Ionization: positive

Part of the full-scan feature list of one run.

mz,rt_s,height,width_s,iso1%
290.195,971,8.4e1,3,-
554.522,971,7.0e1,17,51
656.560,971,3.4e1,7,-
704.641,971,3.4e1,5,-
520.441,971,3.3e1,11,-
523.468,971,2.5e1,6,-
624.588,972,5.4e1,11,-
569.543,972,4.2e1,7,-
539.498,972,3.5e1,4,-
742.655,972,2.4e1,4,-
693.625,972,2.2e1,6,-
619.542,972,6.0e1,7,-
617.526,972,3.7e1,2,-
706.672,972,2.5e1,9,-
129.986,972,1.7e1,5,-
536.480,973,5.6e1,3,53
670.574,973,3.3e1,9,-
691.629,973,2.7e1,5,-
103.964,973,2.3e1,7,-
583.365,973,2.1e1,4,-
427.282,973,1.8e1,5,-
618.554,973,7.3e1,8,-
540.511,973,5.7e1,37,-
588.503,973,4.7e1,5,-
658.576,973,4.4e1,8,-
639.593,973,2.8e1,5,-
568.537,974,7.3e1,12,-
579.526,974,5.2e1,9,-
546.461,974,2.7e1,4,-
243.882,974,1.9e1,4,-
604.531,974,7.8e1,12,-
141.000,974,2.9e1,9,-
527.481,974,1.7e1,6,-
664.626,975,5.2e1,5,-
652.619,975,4.9e1,5,-
522.465,975,4.4e1,10,-
575.490,975,3.6e1,5,-
182.187,975,2.4e1,11,-
265.947,975,2.1e1,5,-
186.978,975,1.8e1,4,-
533.438,975,1.7e1,5,-
731.640,975,1.7e1,5,-
582.554,975,6.9e1,9,-
648.594,975,5.7e1,4,-
672.590,975,4.5e1,7,-
540.322,975,2.2e1,3,-
532.442,975,2.1e1,8,-
564.513,976,8.1e1,8,-
590.517,976,7.3e1,14,-
616.530,976,6.9e1,27,-
650.605,976,6.7e1,8,43
528.512,976,2.4e1,7,-
558.467,976,2.4e1,8,-
511.466,976,2.0e1,5,-
507.427,976,2.0e1,7,-
780.494,976,1.6e1,3,-
634.580,976,8.3e1,4,-
632.561,976,7.6e1,21,-
550.486,976,6.4e1,3,-
524.479,976,5.4e1,10,-
665.613,976,3.7e1,5,-
534.452,976,3.4e1,4,-
563.482,976,3.2e1,3,-
102.089,976,2.4e1,7,-
471.294,976,2.2e1,5,-
662.604,977,6.5e1,21,-
144.986,977,6.0e1,4,-
581.539,977,4.8e1,10,-
595.545,977,4.5e1,5,-
609.565,977,4.3e1,12,-
535.461,977,2.7e1,5,-
612.606,977,2.3e1,3,-
111.525,977,2.1e1,9,-
144.984,977,8.0e1,22,-
604.539,977,7.4e1,5,-
629.522,977,3.5e1,9,-
273.160,977,3.2e1,7,-
544.441,977,2.3e1,5,-
610.579,978,6.7e1,17,-
644.567,978,4.9e1,6,-
508.450,978,3.5e1,9,-
520.445,978,3.2e1,6,-
700.612,978,3.1e1,6,-
229.130,978,3.1e1,3,-
927.154,978,1.8e1,9,-
186.982,978,1.7e1,4,-
603.511,978,4.4e1,12,-
639.610,978,2.6e1,4,-
525.484,978,2.3e1,4,-
533.465,978,1.7e1,6,-
699.552,978,1.5e1,5,-
574.492,979,4.9e1,9,-
663.599,979,4.0e1,15,-
577.502,979,3.2e1,3,-
141.989,979,2.3e1,4,-
797.610,979,1.9e1,4,-
664.617,979,6.0e1,17,-
579.514,979,4.5e1,6,-
614.507,979,3.8e1,3,-
534.457,979,3.6e1,4,-
597.556,979,3.4e1,10,-
586.484,979,2.9e1,9,-
223.978,979,1.7e1,5,-
607.553,980,4.7e1,7,-
692.644,980,4.3e1,3,-
546.458,980,4.2e1,8,-
633.549,980,4.1e1,7,-
542.525,980,2.6e1,4,-
638.598,980,6.2e1,10,-
628.521,980,4.3e1,8,-
498.473,980,3.3e1,7,-
560.471,980,3.3e1,5,-
640.173,980,3.2e1,4,-
184.980,980,2.8e1,8,-
558.451,980,2.3e1,4,-
724.628,980,1.7e1,4,-
552.507,981,7.8e1,12,-
576.501,981,6.2e1,7,-
635.576,981,4.7e1,18,-
665.610,981,3.5e1,6,-
569.542,981,2.7e1,4,-
495.432,981,1.7e1,3,-
550.498,982,7.0e1,5,-
536.478,982,5.9e1,17,-
623.579,982,4.8e1,13,-
605.520,982,4.7e1,6,-
666.618,982,4.2e1,7,-
625.585,982,3.2e1,3,-
182.184,982,3.0e1,6,-
881.530,982,2.6e1,4,-
584.571,982,2.6e1,4,-
129.990,982,2.5e1,22,-
561.467,982,2.3e1,7,-
669.558,982,2.2e1,4,-
484.453,982,2.1e1,7,-
471.301,982,2.0e1,4,-
518.429,982,1.6e1,4,-
566.524,982,8.6e1,18,-
684.586,982,3.0e1,3,-
496.451,982,2.9e1,4,-
559.459,982,1.9e1,4,-
607.542,983,5.7e1,2,-
602.520,983,5.5e1,14,-
626.155,983,4.5e1,4,-
680.651,983,3.5e1,3,-
570.547,983,3.4e1,7,-
102.130,983,2.5e1,7,-
714.639,983,2.4e1,3,-
641.517,983,2.2e1,4,-
746.692,983,1.8e1,3,-
678.628,983,5.1e1,17,-
522.460,983,4.3e1,6,-
535.452,983,2.8e1,4,-
792.614,983,1.6e1,6,-
648.589,984,7.6e1,9,55
639.166,984,4.8e1,11,-
577.502,984,4.3e1,2,-
553.507,984,3.8e1,10,-
215.119,984,2.7e1,22,-
103.962,984,2.6e1,22,-
636.587,984,7.4e1,37,-
588.509,984,5.7e1,9,-
624.597,984,5.3e1,4,-
674.591,984,4.7e1,9,66
560.483,984,3.8e1,4,-
551.488,984,3.8e1,5,-
146.984,984,3.4e1,10,-
710.601,984,2.0e1,3,-
572.470,985,2.5e1,9,-
638.168,985,7.8e1,10,-
625.152,985,7.3e1,11,-
646.572,985,6.6e1,13,-
593.536,985,3.8e1,4,-
441.279,985,3.6e1,11,-
645.568,985,3.2e1,9,-
582.550,986,6.7e1,8,49
273.156,986,3.7e1,5,-
226.948,986,3.1e1,16,-
520.452,986,3.0e1,3,-
512.486,986,2.8e1,6,-
541.505,986,2.0e1,5,-
654.156,986,1.8e1,7,-
793.493,986,4.1e1,5,-
704.638,986,3.8e1,6,-
508.446,986,3.3e1,12,-
184.985,986,2.2e1,4,-
631.071,986,2.0e1,4,-
523.456,986,2.0e1,5,-
543.424,986,1.7e1,5,-
136.027,986,1.6e1,4,-
596.563,987,7.1e1,24,-
650.611,987,6.4e1,8,-
624.588,987,5.4e1,7,-
413.241,987,4.3e1,6,-
614.510,987,4.3e1,6,-
619.551,987,3.8e1,5,-
549.476,987,3.6e1,4,-
656.560,987,3.3e1,5,-
597.576,987,2.9e1,4,-
514.479,987,1.5e1,3,-
